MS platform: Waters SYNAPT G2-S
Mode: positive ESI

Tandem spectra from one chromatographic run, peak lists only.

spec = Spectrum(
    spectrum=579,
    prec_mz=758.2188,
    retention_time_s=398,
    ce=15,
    Mz=[147.066,149.045,184.074,207.030,207.034,221.084,266.998,281.051,282.049,283.047,341.014,341.022,342.021,355.067,415.032,416.030,429.082,430.091,503.107,503.121,505.100,758.221],
    rel_int=[17.91,9.34,19.93,9.56,9.77,29.59,16.30,100.00,19.30,8.62,23.75,23.27,11.73,10.35,10.61,6.37,7.61,6.29,17.53,6.73,7.43,11.78]
)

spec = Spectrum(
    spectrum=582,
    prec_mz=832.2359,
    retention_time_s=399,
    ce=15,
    Mz=[147.066,184.073,207.034,221.085,222.082,265.019,267.000,267.999,281.053,282.051,324.983,326.967,341.009,341.018,342.017,355.069,356.069,357.063,401.978,415.032,416.036,824.460],
    rel_int=[18.23,10.01,16.85,33.23,12.28,8.73,32.37,13.87,100.00,26.64,6.76,20.69,14.49,21.26,10.71,88.04,30.62,14.31,10.81,6.67,13.00,8.98]
)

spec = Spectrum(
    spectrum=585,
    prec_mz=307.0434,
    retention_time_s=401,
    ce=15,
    Mz=[105.067,111.076,117.977,121.087,136.116,164.119,173.091,176.074,180.977,183.118,190.123,206.121,214.109,223.975,225.011,240.249,250.967,262.180,268.997,272.166,290.174,292.917],
    rel_int=[41.05,74.83,55.37,39.30,47.65,51.57,46.42,46.42,57.12,41.05,41.05,48.21,46.42,37.51,75.02,37.51,75.02,37.51,50.00,100.00,80.35,46.42]
)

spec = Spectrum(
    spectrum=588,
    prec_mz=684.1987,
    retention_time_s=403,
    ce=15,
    Mz=[147.066,149.046,207.033,208.028,221.084,222.084,266.998,281.049,281.054,283.051,324.985,341.018,342.011,342.019,343.012,355.072,400.983,401.988,429.088,430.086,431.083,684.199],
    rel_int=[28.15,15.32,54.88,9.94,65.19,14.65,30.69,12.82,18.81,9.19,11.98,100.00,14.56,14.18,20.06,43.97,15.04,12.49,59.33,24.30,14.11,18.41]
)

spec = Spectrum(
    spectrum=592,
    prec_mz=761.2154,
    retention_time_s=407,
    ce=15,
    Mz=[184.072,221.084,222.084,281.048,281.055,282.050,283.047,284.044,284.052,327.967,341.011,341.022,342.017,343.013,357.067,387.075,415.036,416.038,422.416,432.103,674.330,761.216],
    rel_int=[21.45,43.38,20.31,39.94,26.25,43.63,100.00,14.78,13.60,24.00,24.06,33.13,21.92,31.35,17.31,16.38,16.04,22.16,17.77,18.92,13.39,21.73]
)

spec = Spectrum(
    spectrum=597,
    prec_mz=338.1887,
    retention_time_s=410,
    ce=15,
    Mz=[126.026,127.028,127.032,128.022,157.065,158.120,170.048,170.180,178.077,185.098,186.099,186.153,203.811,236.780,271.218,298.924],
    rel_int=[47.73,7.01,15.64,4.70,7.98,9.26,5.84,4.42,5.98,100.00,11.40,5.41,5.56,7.55,4.99,13.39]
)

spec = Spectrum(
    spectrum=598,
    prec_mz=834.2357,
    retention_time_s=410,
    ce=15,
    Mz=[147.065,207.033,208.035,221.082,222.083,267.001,281.049,282.048,283.046,285.013,326.965,342.022,343.013,355.069,356.068,357.068,357.075,358.068,415.034,416.039,504.106,834.236],
    rel_int=[45.48,27.47,22.07,69.43,48.36,33.01,100.00,42.41,58.59,20.13,32.50,45.70,30.15,67.63,92.82,54.83,23.24,39.04,21.96,29.44,24.68,23.29]
)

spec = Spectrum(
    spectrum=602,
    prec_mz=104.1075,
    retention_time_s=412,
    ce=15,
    Mz=[101.354,104.109],
    rel_int=[4.17,100.00]
)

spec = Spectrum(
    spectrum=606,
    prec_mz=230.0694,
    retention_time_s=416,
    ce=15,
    Mz=[115.058,123.956,151.097,157.087,179.065,213.166],
    rel_int=[57.13,32.64,42.85,100.00,61.23,36.74]
)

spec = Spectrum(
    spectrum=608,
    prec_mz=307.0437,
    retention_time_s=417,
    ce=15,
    Mz=[101.117,134.102,136.042,164.988,165.921,168.005,169.014,169.125,174.786,180.142,190.138,196.942,204.002,208.175,214.245,216.106,246.734,248.861,250.053,268.193,287.287,298.865],
    rel_int=[93.46,45.90,73.78,80.22,63.92,47.53,52.44,50.83,55.76,54.10,75.39,70.51,49.17,57.37,52.44,100.00,93.46,67.24,52.44,67.24,52.44,57.37]
)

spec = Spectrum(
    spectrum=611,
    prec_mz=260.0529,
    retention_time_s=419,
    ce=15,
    Mz=[104.108,124.074,136.048,160.065,171.152,202.124,205.081,224.941,243.182],
    rel_int=[100.00,10.83,13.24,11.44,9.63,18.05,18.65,9.63,9.63]
)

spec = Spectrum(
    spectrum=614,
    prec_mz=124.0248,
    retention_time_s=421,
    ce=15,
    Mz=[101.976,104.089,106.023,106.928,110.865,111.865,112.945,116.961,122.105],
    rel_int=[37.50,37.50,72.51,100.00,79.98,79.98,39.99,77.49,59.67]
)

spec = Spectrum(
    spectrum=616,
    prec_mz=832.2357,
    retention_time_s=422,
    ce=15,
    Mz=[147.065,184.070,207.029,207.035,208.033,221.087,226.041,266.995,267.005,281.053,282.051,324.309,326.971,341.017,355.070,357.066,400.984,415.035,429.099,491.849,578.124,832.229],
    rel_int=[23.68,21.25,13.78,17.65,18.40,33.79,14.48,18.93,17.21,100.00,39.40,16.78,17.07,37.45,88.18,25.83,13.56,12.65,12.65,12.88,14.71,14.71]
)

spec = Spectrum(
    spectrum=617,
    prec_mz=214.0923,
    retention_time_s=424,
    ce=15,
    Mz=[101.008,130.863,147.118,168.090],
    rel_int=[31.79,100.00,26.93,33.11]
)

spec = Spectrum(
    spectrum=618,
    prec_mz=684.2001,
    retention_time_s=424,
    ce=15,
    Mz=[147.065,207.030,207.034,221.086,265.021,266.998,281.050,281.059,283.042,326.971,341.019,342.016,342.023,344.015,355.067,356.070,359.024,429.080,429.088,430.092,431.080,523.462],
    rel_int=[26.83,32.18,46.04,67.68,25.00,56.69,26.34,18.23,12.50,24.30,78.17,19.21,15.09,27.73,100.00,20.12,17.08,20.61,36.65,38.13,23.78,15.86]
)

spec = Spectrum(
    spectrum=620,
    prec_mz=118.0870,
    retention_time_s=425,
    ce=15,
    Mz=[103.029,109.002,118.086],
    rel_int=[29.79,26.49,100.00]
)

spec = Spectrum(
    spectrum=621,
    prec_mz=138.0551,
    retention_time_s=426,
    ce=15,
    Mz=[123.090,138.058],
    rel_int=[100.00,100.00]
)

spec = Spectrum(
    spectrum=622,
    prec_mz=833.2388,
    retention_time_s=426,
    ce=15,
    Mz=[149.045,207.033,221.086,263.043,266.998,267.003,268.005,281.046,281.055,327.971,341.020,342.013,355.067,355.075,356.069,357.064,358.066,430.088,475.955,715.085,739.446,745.024],
    rel_int=[27.81,31.98,90.53,21.17,55.57,25.85,35.13,48.63,46.97,28.69,34.96,23.43,86.52,55.57,100.00,57.23,33.79,26.12,21.17,21.17,38.28,29.27]
)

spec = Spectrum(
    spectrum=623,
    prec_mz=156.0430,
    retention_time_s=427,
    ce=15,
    Mz=[104.108,137.638,140.018,148.314],
    rel_int=[100.00,59.38,50.00,53.12]
)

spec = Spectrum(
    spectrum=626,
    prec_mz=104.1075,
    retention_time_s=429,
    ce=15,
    Mz=[100.929,100.964,101.030,101.050,102.056,104.108],
    rel_int=[1.41,1.85,1.76,1.32,1.68,100.00]
)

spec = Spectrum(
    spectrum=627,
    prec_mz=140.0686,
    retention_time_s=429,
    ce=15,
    Mz=[129.912],
    rel_int=[100.00]
)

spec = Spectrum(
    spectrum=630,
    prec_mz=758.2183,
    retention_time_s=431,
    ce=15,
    Mz=[147.067,149.048,184.077,207.035,221.085,266.997,281.049,281.057,282.052,326.967,327.155,341.015,342.018,343.018,355.063,355.071,417.038,430.094,431.084,505.101,616.750,758.220],
    rel_int=[31.64,20.75,12.41,11.16,49.41,27.34,100.00,36.30,52.10,21.45,9.51,46.66,29.79,26.88,11.41,19.76,9.51,11.58,10.55,10.75,10.55,26.05]
)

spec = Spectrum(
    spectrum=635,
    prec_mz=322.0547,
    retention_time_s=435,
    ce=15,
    Mz=[109.065,139.036,156.033,164.106,176.033,190.987,202.970,212.110,218.876,228.895,240.985,241.990,249.980,264.966,265.019,266.997,268.000,269.169,281.049,282.997,285.166,306.877],
    rel_int=[17.02,20.07,25.81,28.66,21.98,34.40,35.35,24.85,48.75,24.85,100.00,29.64,24.85,43.97,21.98,23.89,32.50,18.16,21.03,21.03,25.81,24.85]
)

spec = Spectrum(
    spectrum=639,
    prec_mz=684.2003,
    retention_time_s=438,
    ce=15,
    Mz=[147.067,149.044,207.026,207.035,221.084,222.086,266.997,281.050,324.981,341.018,342.009,342.019,343.015,355.066,356.067,357.071,400.984,429.086,429.093,430.095,513.230,684.193],
    rel_int=[10.06,8.15,6.47,17.75,33.81,11.22,21.19,14.09,7.15,100.00,7.71,11.27,14.83,16.20,5.74,7.03,9.51,22.97,10.91,7.55,6.64,11.53]
)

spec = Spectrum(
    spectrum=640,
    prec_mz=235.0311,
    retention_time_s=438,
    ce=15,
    Mz=[118.086,136.075,164.049,166.851,174.023,175.008,177.006,180.007,181.171,190.056,192.033,193.032,195.018,212.033,217.196,218.123,220.850,230.283],
    rel_int=[100.00,10.40,6.30,15.73,4.90,39.18,6.65,5.94,7.34,10.14,16.44,5.94,11.54,8.04,19.24,8.04,15.39,5.94]
)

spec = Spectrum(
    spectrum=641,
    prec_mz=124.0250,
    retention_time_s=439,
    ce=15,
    Mz=[112.964],
    rel_int=[100.00]
)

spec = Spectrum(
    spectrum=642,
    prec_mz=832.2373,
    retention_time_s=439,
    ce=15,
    Mz=[147.065,207.031,221.083,222.085,266.997,268.001,281.051,281.062,282.051,283.057,296.317,341.019,343.026,355.067,355.079,356.068,357.072,400.982,415.037,429.089,735.470,832.243],
    rel_int=[8.95,17.74,40.80,8.79,31.69,8.33,63.92,8.68,20.31,8.22,7.79,50.83,9.28,100.00,14.78,18.29,11.30,20.69,19.42,27.22,7.94,11.90]
)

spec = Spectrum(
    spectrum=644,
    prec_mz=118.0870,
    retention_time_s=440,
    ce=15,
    Mz=[102.054,108.847,111.053,115.884,118.087],
    rel_int=[0.86,1.00,2.13,0.86,100.00]
)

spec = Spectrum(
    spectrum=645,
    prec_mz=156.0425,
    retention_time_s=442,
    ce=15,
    Mz=[112.111,127.029,137.018,141.071],
    rel_int=[100.00,74.17,61.28,48.39]
)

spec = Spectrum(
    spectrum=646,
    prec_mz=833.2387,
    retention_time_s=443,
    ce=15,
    Mz=[147.069,148.067,207.029,208.032,221.085,222.086,266.996,267.003,268.001,281.050,282.049,283.049,299.068,326.960,341.018,343.012,355.071,356.069,356.078,415.040,417.032,431.091],
    rel_int=[9.42,7.27,13.83,8.97,54.05,7.50,15.52,9.12,10.11,53.47,31.35,16.58,14.54,10.08,21.00,12.88,100.00,19.53,8.74,9.41,7.48,19.97]
)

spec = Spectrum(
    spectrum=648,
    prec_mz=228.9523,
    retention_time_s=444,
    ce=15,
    Mz=[100.132,101.007,110.069,113.119,130.050,131.001,131.939,139.022,169.018,172.078,194.959,213.117],
    rel_int=[55.76,36.55,61.52,49.56,36.55,36.55,28.86,100.00,50.00,61.52,36.55,34.62]
)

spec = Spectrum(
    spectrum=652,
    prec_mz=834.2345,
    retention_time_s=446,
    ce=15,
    Mz=[149.045,207.029,221.083,222.088,223.082,266.994,267.001,269.004,281.051,283.046,341.015,341.021,342.019,343.016,355.070,356.067,357.067,400.978,400.990,417.032,430.084,558.731],
    rel_int=[23.10,17.94,100.00,20.76,27.51,15.10,25.17,17.91,44.75,24.65,22.31,18.42,31.40,18.20,96.04,65.14,44.38,18.15,18.14,19.20,25.68,20.50]
)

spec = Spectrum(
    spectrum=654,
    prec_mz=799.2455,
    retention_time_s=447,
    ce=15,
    Mz=[153.951,156.043,184.074,258.225,265.097,408.838,414.990,540.498,548.859,548.981,557.041,562.447,586.016,628.362,650.510,654.897,698.692,713.684,713.888,725.662,753.195,780.006],
    rel_int=[53.76,28.76,100.00,51.27,31.25,27.49,28.76,36.25,27.49,37.50,28.76,71.24,39.99,27.49,27.49,27.49,32.50,27.49,37.50,33.74,38.75,33.74]
)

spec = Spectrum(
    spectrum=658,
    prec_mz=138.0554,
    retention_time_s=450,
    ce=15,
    Mz=[123.088,138.055],
    rel_int=[21.78,100.00]
)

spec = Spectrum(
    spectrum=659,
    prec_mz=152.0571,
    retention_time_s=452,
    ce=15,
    Mz=[110.036,135.029,136.017,150.196],
    rel_int=[45.47,45.47,100.00,60.26]
)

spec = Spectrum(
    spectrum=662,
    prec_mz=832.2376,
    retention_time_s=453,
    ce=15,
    Mz=[149.045,207.030,207.034,221.084,222.085,266.998,267.999,281.050,282.052,326.959,341.014,341.022,342.019,355.069,356.068,356.076,357.071,400.984,415.033,696.156,832.233,832.248],
    rel_int=[15.04,10.83,8.87,57.37,15.23,47.41,13.78,82.52,12.46,8.80,9.41,12.51,13.89,100.00,39.55,9.99,19.69,8.53,16.99,9.39,23.23,12.78]
)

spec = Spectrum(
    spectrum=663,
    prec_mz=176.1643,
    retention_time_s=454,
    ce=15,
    Mz=[106.039,136.076,136.918,148.111,160.112,162.092,163.099,176.164],
    rel_int=[29.81,19.23,32.69,27.88,27.83,31.74,14.43,100.00]
)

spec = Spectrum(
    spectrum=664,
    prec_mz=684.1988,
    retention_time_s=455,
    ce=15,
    Mz=[147.066,166.058,207.032,221.084,265.020,266.998,281.051,295.101,324.984,341.019,342.017,343.014,355.067,356.068,356.077,400.977,400.984,401.984,429.088,430.090,431.083,432.084],
    rel_int=[29.44,6.96,34.79,39.65,7.23,22.84,24.72,6.69,11.33,100.00,14.51,9.83,29.88,7.47,8.32,10.46,15.23,8.30,47.83,21.14,12.31,9.55]
)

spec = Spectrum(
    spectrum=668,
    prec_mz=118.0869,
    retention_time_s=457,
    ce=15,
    Mz=[102.843,103.949,105.148,106.219,107.746,108.831,113.349,118.087],
    rel_int=[4.39,3.26,3.51,2.34,1.75,1.88,4.14,100.00]
)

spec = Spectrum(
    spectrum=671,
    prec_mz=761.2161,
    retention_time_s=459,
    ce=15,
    Mz=[147.063,147.067,185.961,201.936,207.033,209.030,221.081,281.046,281.055,282.050,283.046,283.057,326.966,342.016,343.014,355.073,431.086,506.108,628.213,653.768,761.207,761.221],
    rel_int=[28.54,49.29,33.54,24.52,38.79,24.89,50.49,55.08,29.76,86.43,100.00,25.00,20.15,35.55,60.25,21.64,43.99,21.56,22.00,33.54,22.24,46.09]
)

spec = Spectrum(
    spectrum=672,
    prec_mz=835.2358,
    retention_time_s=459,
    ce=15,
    Mz=[207.023,221.080,222.085,224.083,263.845,266.995,267.001,268.000,268.993,281.047,281.054,282.053,283.050,343.017,355.069,356.068,356.080,357.060,357.069,358.067,461.955,625.251],
    rel_int=[31.79,73.44,40.94,28.32,93.65,36.30,68.65,23.95,25.27,42.16,63.67,52.54,40.50,45.29,50.44,100.00,31.45,35.86,73.88,28.74,27.00,26.12]
)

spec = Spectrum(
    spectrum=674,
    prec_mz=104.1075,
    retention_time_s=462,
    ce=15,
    Mz=[102.223,104.109],
    rel_int=[42.53,100.00]
)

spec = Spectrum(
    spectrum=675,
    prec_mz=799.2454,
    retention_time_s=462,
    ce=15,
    Mz=[123.838,130.076,135.114,150.003,169.059,175.191,176.123,201.934,213.025,299.802,321.822,371.714,375.181,422.991,473.926,489.687,508.384,571.035,663.466,721.536,760.775,768.422],
    rel_int=[34.52,40.48,38.09,36.91,41.67,50.00,40.48,100.00,47.61,35.67,41.67,58.35,36.91,36.91,34.52,51.17,39.28,54.79,47.61,63.09,42.85,57.13]
)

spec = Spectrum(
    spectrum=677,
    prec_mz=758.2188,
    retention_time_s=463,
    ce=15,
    Mz=[147.066,149.046,184.074,207.030,221.084,222.089,266.998,281.045,281.051,282.051,283.052,326.964,341.018,342.017,355.068,356.068,415.032,416.036,429.090,430.093,503.108,758.217],
    rel_int=[22.12,7.29,7.21,20.52,36.84,6.37,15.99,29.64,100.00,31.84,5.81,23.06,46.02,19.15,14.97,5.94,11.14,13.68,15.84,7.36,13.35,16.05]
)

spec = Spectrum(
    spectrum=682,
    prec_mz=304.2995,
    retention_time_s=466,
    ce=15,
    Mz=[132.902,145.087,168.057,178.963,187.094,190.206,208.153,212.238,213.244,215.125,225.011,226.006,243.020,247.148,254.962,260.160,262.180,262.213,265.024,268.980,272.163,304.299],
    rel_int=[8.73,7.17,5.82,6.71,5.15,6.94,8.06,100.00,7.84,6.27,17.91,12.99,5.60,12.99,7.84,5.37,23.73,10.08,7.61,6.27,6.49,71.73]
)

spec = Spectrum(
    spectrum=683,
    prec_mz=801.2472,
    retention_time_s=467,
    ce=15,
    Mz=[115.966,285.908,364.898,366.899,379.916,462.772,491.910,517.032,531.828,562.237,562.368,618.367,648.365,657.237,658.395,663.435,664.074,685.843,699.237,762.977,769.155,786.410],
    rel_int=[37.50,28.76,30.00,35.01,31.25,28.76,31.25,61.23,36.25,28.76,28.76,56.25,63.77,28.76,36.25,33.74,100.00,63.77,57.52,43.75,35.01,52.49]
)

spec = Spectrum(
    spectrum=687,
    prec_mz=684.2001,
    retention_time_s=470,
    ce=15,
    Mz=[147.067,207.033,221.084,221.089,266.998,281.051,282.050,295.100,324.985,341.017,342.017,343.015,344.018,355.062,355.069,356.071,360.031,400.986,429.080,429.092,430.089,489.052],
    rel_int=[20.98,70.21,44.87,14.94,23.34,32.45,10.75,15.59,12.90,100.00,41.16,9.92,9.67,16.82,34.33,18.43,11.87,21.97,26.86,13.04,23.54,10.20]
)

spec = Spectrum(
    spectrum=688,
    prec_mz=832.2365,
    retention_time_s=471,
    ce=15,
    Mz=[147.067,207.037,221.085,222.082,266.994,267.000,267.998,281.051,282.049,282.055,285.008,326.962,332.955,341.018,355.069,356.070,357.065,357.075,415.029,415.040,503.107,832.244],
    rel_int=[14.94,7.31,51.46,7.12,8.18,19.40,7.07,58.01,9.23,9.88,7.62,13.55,8.84,12.35,100.00,41.33,13.67,8.60,7.93,12.01,7.48,6.93]
)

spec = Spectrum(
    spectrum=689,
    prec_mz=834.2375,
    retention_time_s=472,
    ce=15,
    Mz=[147.067,149.044,201.934,207.029,209.030,221.081,221.086,222.080,222.087,266.997,268.001,281.051,282.050,283.050,341.014,342.021,343.010,355.071,356.071,357.065,431.081,834.240],
    rel_int=[21.85,17.96,22.79,14.64,14.33,33.94,37.55,17.41,34.74,14.67,13.82,100.00,58.01,38.16,13.64,18.99,13.81,97.51,61.23,48.51,13.12,14.70]
)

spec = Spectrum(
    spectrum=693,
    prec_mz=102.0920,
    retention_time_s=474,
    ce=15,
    Mz=[102.091],
    rel_int=[100.00]
)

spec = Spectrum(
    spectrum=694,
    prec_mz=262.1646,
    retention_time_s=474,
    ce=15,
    Mz=[113.031,116.933,122.071,123.064,126.037,132.952,144.023,144.046,144.051,144.103,163.971,166.000,172.927,180.123,183.000,185.078,202.973,216.112,217.924,245.219,253.721,262.164],
    rel_int=[11.83,6.29,100.00,7.86,11.32,6.76,6.13,47.78,29.74,11.95,10.56,4.92,5.19,4.87,6.45,4.72,5.03,8.49,5.35,5.18,4.87,19.86]
)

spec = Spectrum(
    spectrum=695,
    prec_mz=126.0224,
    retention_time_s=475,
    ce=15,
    Mz=[109.077,126.021],
    rel_int=[75.00,100.00]
)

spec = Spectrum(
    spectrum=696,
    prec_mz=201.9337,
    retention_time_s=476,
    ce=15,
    Mz=[102.970,103.946,122.938,122.952,138.052,142.050,144.101,146.941,157.996,163.968,163.973,170.045,190.092],
    rel_int=[20.32,19.45,17.55,21.22,22.97,23.86,32.69,19.45,16.80,66.46,100.00,45.95,13.26]
)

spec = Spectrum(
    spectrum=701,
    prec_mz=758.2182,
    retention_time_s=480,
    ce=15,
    Mz=[147.066,184.073,207.032,221.085,222.087,267.000,281.051,282.052,283.044,299.063,326.963,341.020,342.016,355.064,355.071,415.034,429.083,429.092,431.082,503.109,758.212,758.228],
    rel_int=[18.02,6.87,18.55,31.76,10.13,12.83,100.00,30.03,6.51,10.96,7.77,29.39,12.32,8.56,12.77,15.41,9.37,10.26,5.91,5.16,5.12,7.28]
)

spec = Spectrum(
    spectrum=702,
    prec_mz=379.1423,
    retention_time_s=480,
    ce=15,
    Mz=[108.045,109.052,127.033,129.027,140.017,152.068,152.074,174.038,185.096,233.032,258.067,258.074,276.077,276.084,277.080,277.086,292.079,325.976,335.156,336.152,337.146,341.021],
    rel_int=[24.30,16.69,58.94,16.30,7.71,14.38,8.41,7.39,6.93,16.39,19.10,11.76,100.00,58.15,15.55,12.19,8.58,6.08,28.74,16.49,7.71,6.27]
)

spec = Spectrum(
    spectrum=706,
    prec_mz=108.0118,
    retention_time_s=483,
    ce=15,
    Mz=[107.061],
    rel_int=[100.00]
)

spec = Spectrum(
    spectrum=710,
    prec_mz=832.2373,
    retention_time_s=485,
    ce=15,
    Mz=[147.066,207.032,221.082,221.087,266.997,267.004,268.999,281.050,282.055,283.049,306.106,326.963,332.959,341.015,341.022,355.069,356.073,357.064,357.071,400.981,415.033,457.960],
    rel_int=[15.49,19.63,33.03,14.11,22.53,12.74,8.71,94.87,12.37,16.49,8.51,9.83,14.14,11.66,15.15,100.00,32.30,19.95,8.53,7.89,20.84,9.92]
)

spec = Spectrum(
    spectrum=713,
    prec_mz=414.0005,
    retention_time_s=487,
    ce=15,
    Mz=[163.969,165.965,288.978,288.983,290.977,326.966],
    rel_int=[100.00,6.54,32.18,85.01,7.34,5.83]
)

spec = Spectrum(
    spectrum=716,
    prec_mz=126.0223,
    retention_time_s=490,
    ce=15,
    Mz=[108.014,109.076,111.935,112.008,112.911,116.064,122.112,122.856,126.022],
    rel_int=[63.13,35.52,21.06,27.64,93.41,43.43,36.84,21.06,100.00]
)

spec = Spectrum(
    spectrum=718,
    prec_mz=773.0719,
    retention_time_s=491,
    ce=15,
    Mz=[148.004,273.018,398.030,398.038,399.036,400.026,523.041,523.055],
    rel_int=[100.00,56.88,39.72,15.06,5.01,8.09,14.38,7.04]
)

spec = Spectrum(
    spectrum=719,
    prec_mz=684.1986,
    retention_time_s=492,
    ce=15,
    Mz=[147.066,149.045,185.960,207.032,208.032,221.084,266.998,267.007,281.049,282.051,310.964,324.984,341.018,342.019,355.066,356.072,357.069,400.984,429.086,430.088,435.975,684.206],
    rel_int=[16.41,10.19,20.31,43.07,17.98,28.42,35.03,6.77,21.48,11.61,15.52,19.25,100.00,22.39,46.00,7.52,8.18,19.19,41.85,22.49,13.93,14.90]
)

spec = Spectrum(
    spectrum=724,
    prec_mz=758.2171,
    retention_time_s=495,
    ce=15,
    Mz=[147.066,207.034,221.083,222.084,265.021,266.997,281.050,282.051,283.048,324.986,326.965,341.017,342.017,343.015,355.069,356.066,415.035,416.034,429.086,430.077,503.102,758.217],
    rel_int=[27.17,30.69,44.70,5.48,9.18,13.55,100.00,28.10,23.24,7.61,18.24,50.78,15.09,6.84,14.83,7.89,21.13,5.83,13.85,5.66,8.06,11.88]
)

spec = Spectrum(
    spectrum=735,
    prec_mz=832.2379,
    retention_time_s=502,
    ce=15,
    Mz=[147.065,200.199,207.033,221.084,222.086,223.080,266.993,267.001,268.001,281.051,282.051,326.964,341.016,343.018,355.067,356.068,356.075,357.065,415.040,429.083,832.227,832.242],
    rel_int=[18.14,8.58,25.61,55.22,19.20,12.17,10.13,22.77,9.20,75.59,30.49,8.16,15.69,8.83,100.00,28.56,15.14,20.02,18.40,13.15,9.85,11.13]
)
